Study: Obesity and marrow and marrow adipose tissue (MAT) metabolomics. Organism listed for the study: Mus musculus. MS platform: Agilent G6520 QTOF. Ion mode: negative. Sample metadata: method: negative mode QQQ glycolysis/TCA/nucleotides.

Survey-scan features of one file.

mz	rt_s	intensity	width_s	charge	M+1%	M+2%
94.925	130	8.4e2	9	-	-	-
390.139	130	8.4e2	5	-	-	-
579.260	131	2.2e3	10	1	35	-
317.102	131	2.0e3	7	-	-	-
120.040	131	1.9e3	13	-	-	-
547.242	131	1.8e3	11	-	-	-
179.058	131	1.8e3	12	-	-	-
595.276	131	1.6e3	11	-	-	-
128.036	131	1.6e3	18	-	-	-
299.092	131	1.5e3	7	-	-	-
520.232	131	1.2e3	12	-	-	-
331.922	131	1.1e3	10	-	-	-
160.912	131	1.0e3	10	-	-	-
648.289	131	9.5e2	12	-	-	-
360.139	131	8.3e2	9	-	-	-
102.028	131	8.1e2	7	-	-	-
117.930	132	2.5e3	9	-	-	-
401.158	132	2.3e3	7	-	-	-
447.194	132	2.2e3	11	-	-	-
332.919	132	2.1e3	9	-	-	-
555.260	132	1.9e3	10	-	-	-
274.054	132	1.5e3	7	-	-	-
372.140	132	1.4e3	9	-	-	-
137.893	132	1.4e3	12	-	-	-
314.907	132	1.3e3	9	-	-	-
781.357	132	1.3e3	12	-	-	-
281.081	132	1.3e3	10	-	-	-
509.243	132	1.1e3	9	-	-	-
334.108	132	9.4e2	7	-	-	-
158.913	132	9.4e2	7	-	-	-
180.991	132	8.4e2	6	-	-	-
353.133	132	8.2e2	5	-	-	-
723.326	133	2.5e3	7	1	43	91
653.294	133	2.4e3	10	1	29	43
537.234	133	2.2e3	10	-	-	-
707.329	133	2.2e3	6	-	-	-
607.267	133	2.1e3	13	-	-	-
637.294	133	2.0e3	9	-	-	-
333.119	133	1.9e3	8	-	-	-
563.251	133	1.9e3	13	-	-	-
